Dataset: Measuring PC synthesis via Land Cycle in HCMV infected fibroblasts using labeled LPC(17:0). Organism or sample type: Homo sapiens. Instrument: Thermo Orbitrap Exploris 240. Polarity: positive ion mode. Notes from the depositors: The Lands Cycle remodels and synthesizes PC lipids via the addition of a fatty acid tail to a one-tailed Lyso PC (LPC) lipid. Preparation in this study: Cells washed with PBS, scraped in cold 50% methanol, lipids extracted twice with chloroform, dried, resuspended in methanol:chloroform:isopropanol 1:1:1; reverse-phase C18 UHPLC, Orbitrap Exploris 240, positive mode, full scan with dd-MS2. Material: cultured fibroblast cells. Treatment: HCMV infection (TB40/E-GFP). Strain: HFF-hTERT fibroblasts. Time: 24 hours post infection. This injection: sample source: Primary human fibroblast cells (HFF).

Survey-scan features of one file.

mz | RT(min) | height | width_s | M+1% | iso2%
1430.244 | 13.90 | 8.5e4 | 22 | - | -
771.698 | 13.90 | 8.2e4 | 5 | 60 | -
1099.035 | 13.90 | 5.9e4 | 9 | 97 | -
1014.941 | 13.91 | 1.2e5 | 9 | 65 | -
978.977 | 13.94 | 4.8e4 | 3 | - | -
1431.253 | 13.95 | 8.0e4 | 19 | - | -
924.872 | 13.96 | 1.2e5 | 4 | 63 | -
803.820 | 13.96 | 1.1e5 | 4 | 59 | -
825.802 | 13.96 | 9.1e4 | 4 | 63 | -
820.847 | 13.96 | 7.1e4 | 3 | 51 | -
904.941 | 13.98 | 1.2e5 | 5 | 71 | -
1008.967 | 13.98 | 7.0e4 | 3 | - | -
1004.993 | 13.98 | 6.4e4 | 5 | 75 | -
976.925 | 13.99 | 1.3e5 | 6 | 71 | 24
920.899 | 13.99 | 6.2e4 | 5 | 67 | -
1429.240 | 14.01 | 9.9e4 | 24 | - | -
1061.019 | 14.01 | 9.5e4 | 6 | 68 | -
1239.844 | 14.01 | 9.3e4 | 3 | 156 | -
1002.941 | 14.01 | 8.5e4 | 7 | 76 | -
1432.259 | 14.01 | 7.6e4 | 16 | 58 | -
1088.039 | 14.01 | 5.8e4 | 5 | - | -
950.889 | 14.02 | 1.3e5 | 5 | 91 | -
1034.983 | 14.02 | 1.0e5 | 5 | - | -
955.847 | 14.02 | 6.3e4 | 14 | - | -
979.850 | 14.02 | 4.6e4 | 36 | - | -
1087.036 | 14.02 | 4.6e4 | 6 | - | -
946.915 | 14.05 | 4.9e4 | 6 | 81 | -
976.904 | 14.06 | 6.7e4 | 5 | 86 | -
759.698 | 14.07 | 2.4e5 | 5 | 62 | -
838.836 | 14.07 | 1.8e5 | 5 | 69 | -
754.743 | 14.07 | 8.6e4 | 4 | - | -
755.746 | 14.09 | 8.2e4 | 4 | - | -
369.352 | 14.10 | 4.8e5 | 5 | 26 | -
850.836 | 14.10 | 1.3e5 | 4 | 57 | -
801.688 | 14.10 | 8.5e4 | 4 | - | -
822.805 | 14.10 | 7.1e4 | 5 | - | -
864.852 | 14.11 | 5.6e5 | 5 | 69 | 25
802.691 | 14.11 | 7.6e4 | 4 | - | -
965.929 | 14.11 | 5.1e4 | 6 | - | -
807.770 | 14.11 | 4.8e4 | 6 | - | -
